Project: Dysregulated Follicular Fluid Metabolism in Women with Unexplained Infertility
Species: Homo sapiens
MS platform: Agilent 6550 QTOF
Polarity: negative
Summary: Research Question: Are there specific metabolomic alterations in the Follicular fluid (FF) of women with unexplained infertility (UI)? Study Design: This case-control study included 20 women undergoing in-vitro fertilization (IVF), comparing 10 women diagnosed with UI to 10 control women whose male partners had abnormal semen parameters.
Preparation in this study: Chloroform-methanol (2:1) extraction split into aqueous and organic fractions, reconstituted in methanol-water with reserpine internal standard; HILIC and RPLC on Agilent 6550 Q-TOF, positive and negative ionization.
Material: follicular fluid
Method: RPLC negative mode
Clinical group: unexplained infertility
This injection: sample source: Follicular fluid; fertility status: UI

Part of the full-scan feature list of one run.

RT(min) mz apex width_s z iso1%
6.40 330.985 9.2e2 8 - -
6.40 434.991 9.1e2 20 - -
6.40 481.000 8.1e2 23 - -
6.40 553.002 6.7e2 14 - -
6.40 173.838 6.5e2 31 - -
6.40 487.087 5.1e2 12 - -
6.40 396.209 3.7e2 20 - -
6.42 465.244 1.7e3 20 - -
6.42 479.002 9.9e2 9 - -
6.42 532.997 6.5e2 10 - -
6.42 527.007 6.3e2 19 - -
6.42 231.003 5.9e2 10 - -
6.42 477.002 5.9e2 7 - -
6.42 459.140 4.8e2 30 - -
6.42 210.897 4.4e2 20 - -
6.44 318.989 1.1e3 40 - -
6.44 396.991 1.1e3 20 - -
6.44 394.984 1.0e3 23 - -
6.44 340.980 9.5e2 12 - -
6.44 280.984 9.4e2 12 - -
6.44 226.865 9.1e2 28 - -
6.44 192.889 7.8e2 58 - -
6.44 224.994 6.8e2 26 - -
6.44 562.292 6.5e2 5 - -
6.44 178.990 6.1e2 18 - -
6.44 426.214 3.9e2 9 - -
6.47 390.233 1.6e3 31 1 38
6.47 257.815 1.5e3 35 - -
6.47 380.988 1.1e3 18 - -
6.47 382.990 9.5e2 14 - -
6.47 487.005 9.4e2 31 - -
6.47 493.002 9.4e2 28 - -
6.47 428.994 9.1e2 36 - -
6.47 300.987 8.5e2 27 - -
6.47 451.166 8.5e2 38 - -
6.47 360.993 8.5e2 8 - -
6.47 490.993 8.2e2 28 - -
6.47 462.992 7.5e2 17 - -
6.47 233.152 7.2e2 33 - -
6.47 288.992 6.2e2 10 - -
6.49 429.126 1.9e3 42 1 29
6.49 421.211 1.3e3 19 - -
6.49 368.993 1.1e3 12 - -
6.49 364.986 1.1e3 21 - -
6.49 134.866 9.7e2 8 - -
6.49 404.995 9.4e2 45 - -
6.49 372.986 9.3e2 15 - -
6.49 456.997 8.8e2 22 - -
6.49 366.988 8.0e2 26 - -
6.49 466.249 6.8e2 27 - -
6.49 228.865 6.4e2 10 - -
6.49 565.000 6.2e2 19 - -
6.49 311.182 5.6e2 17 - -
6.49 537.260 5.1e2 5 - -
6.49 361.235 4.4e2 22 - -
6.49 449.305 4.4e2 23 - -
6.52 324.984 1.2e3 20 - -
6.52 519.016 7.3e2 8 - -
6.52 165.835 6.5e2 76 - -
6.52 140.917 5.7e2 28 - -
6.52 579.011 5.1e2 10 - -
6.53 449.169 1.7e3 47 - -
6.53 326.988 1.1e3 43 - -
6.53 292.982 9.1e2 28 - -
6.53 278.984 8.9e2 16 - -
6.53 338.989 8.4e2 29 - -
6.53 543.011 6.8e2 20 - -
6.53 465.164 5.8e2 10 - -
6.53 136.865 5.2e2 13 - -
6.53 423.215 4.8e2 17 - -
6.53 326.948 3.8e2 10 - -
6.53 234.998 3.6e2 16 - -
6.55 437.132 1.8e3 53 - -
6.55 356.984 1.0e3 12 - -
6.55 314.982 9.6e2 13 - -
6.55 344.982 7.9e2 12 - -
6.55 515.004 7.9e2 21 - -
6.55 248.993 7.7e2 11 - -
6.55 439.130 7.4e2 50 - -
6.55 163.000 6.9e2 11 - -
6.55 246.998 6.7e2 11 - -
6.55 176.995 5.2e2 11 - -
6.55 112.984 5.1e2 22 - -
6.55 231.876 4.4e2 11 - -
6.55 208.981 4.4e2 15 - -
6.55 629.221 3.6e2 9 - -
6.57 600.381 2.2e3 11 1 35
6.57 152.878 1.1e3 15 - -
6.57 414.197 9.7e2 26 - -
6.60 412.203 1.3e3 29 - -
6.60 448.300 1.2e3 26 - -
6.60 223.841 9.5e2 7 - -
6.60 346.988 9.3e2 44 - -
6.60 438.990 8.1e2 11 - -
6.60 518.994 7.0e2 10 - -
6.60 118.028 5.9e2 51 - -
6.62 422.152 1.8e3 24 - -
6.62 499.265 1.3e3 6 - -
6.62 484.993 7.8e2 7 - -
6.62 182.983 5.7e2 20 - -
6.62 325.146 5.6e2 28 - -
6.62 482.161 5.0e2 9 - -
6.63 483.277 1.8e3 12 - -
6.63 450.991 9.8e2 13 - -
6.63 383.184 8.9e2 18 - -
6.63 529.008 6.4e2 24 - -
6.63 438.137 6.0e2 35 - -
6.63 595.010 5.1e2 17 - -
6.63 429.213 4.7e2 27 - -
6.63 450.170 4.4e2 17 - -
6.63 301.115 4.3e2 9 - -
6.67 362.996 1.2e3 7 - -
6.67 280.981 1.0e3 11 - -
6.67 392.988 1.0e3 32 - -
6.67 222.991 6.2e2 11 - -
6.67 287.221 4.6e2 12 - -
6.69 282.982 1.0e3 30 - -
6.69 538.999 7.2e2 11 - -
6.69 214.991 7.1e2 30 - -
6.72 336.989 1.7e3 31 - -
6.72 360.981 1.1e3 10 - -
6.72 148.889 9.7e2 142 - -
6.72 470.989 9.2e2 8 - -
6.72 220.985 8.9e2 36 - -
6.72 216.983 7.9e2 10 - -
6.72 349.108 7.9e2 91 - -
6.72 327.158 6.9e2 28 - -
6.72 312.992 6.6e2 29 - -
6.72 202.991 6.2e2 17 - -
6.72 485.089 5.2e2 21 - -
6.72 144.990 4.8e2 8 - -
6.73 350.991 1.0e3 26 - -
6.73 424.991 9.8e2 14 - -
6.73 306.989 9.4e2 9 - -
6.73 377.252 8.7e2 27 - -
6.73 386.203 8.6e2 21 - -
6.73 260.995 8.0e2 11 - -
6.75 340.980 1.2e3 12 - -
6.75 168.834 1.1e3 22 - -
6.75 254.981 9.4e2 16 - -
6.75 320.975 8.5e2 14 - -
6.75 496.990 8.0e2 12 - -
6.75 177.841 7.8e2 36 - -
6.75 274.992 6.8e2 11 - -
6.75 186.996 5.8e2 20 - -
6.75 250.989 5.8e2 28 - -
6.79 161.840 1.9e3 187 - -
6.79 481.160 1.8e3 49 - -
6.79 455.002 1.3e3 19 - -
6.79 434.995 1.2e3 14 - -
6.79 358.986 1.2e3 53 - -
6.79 411.198 1.1e3 9 - -
6.79 374.234 1.1e3 32 - -
6.79 478.991 1.0e3 10 - -
6.79 218.987 9.9e2 22 - -
6.79 310.983 9.5e2 7 - -
6.79 290.983 9.5e2 17 - -
6.79 194.985 6.6e2 18 - -
6.79 554.990 6.3e2 18 - -
6.80 499.276 1.6e3 35 - -
6.80 322.986 1.3e3 9 - -
6.80 414.991 1.3e3 31 - -
6.80 408.988 1.2e3 28 - -
6.80 292.982 9.6e2 9 - -
6.80 527.004 9.1e2 15 - -
6.80 241.177 7.3e2 16 - -
6.80 196.981 6.3e2 16 - -
6.82 394.990 1.8e3 31 - -
6.82 362.989 1.5e3 17 - -
6.82 484.998 1.1e3 10 - -
6.82 228.862 9.6e2 94 - -
6.82 141.889 9.4e2 58 - -
6.82 532.999 9.2e2 10 - -
6.82 246.993 9.1e2 32 - -
6.82 306.984 9.0e2 9 - -
6.82 178.990 7.6e2 12 - -
6.82 283.019 7.0e2 54 - -
6.82 347.194 6.8e2 36 - -
6.82 138.919 6.4e2 35 - -
6.82 178.883 6.2e2 10 - -
6.82 132.919 6.2e2 33 - -
6.82 420.247 6.1e2 7 - -
6.82 220.850 5.8e2 36 - -
6.84 134.888 2.3e3 47 - -
6.84 374.987 1.8e3 87 - -
6.84 170.831 1.7e3 100 - -
6.84 440.991 1.4e3 46 - -
6.84 436.992 1.2e3 21 - -
6.84 302.987 1.1e3 27 - -
6.84 276.986 8.8e2 25 - -
6.84 143.885 6.5e2 28 - -
6.84 132.989 5.2e2 13 - -
6.84 514.279 5.0e2 19 - -
6.84 485.084 4.8e2 18 - -
6.87 174.832 2.4e3 8 - -
6.87 509.268 2.3e3 32 1 33
6.87 497.265 2.0e3 26 - -
6.87 152.881 1.7e3 116 - -
6.87 223.844 1.7e3 16 - -
6.87 272.994 9.7e2 47 - -
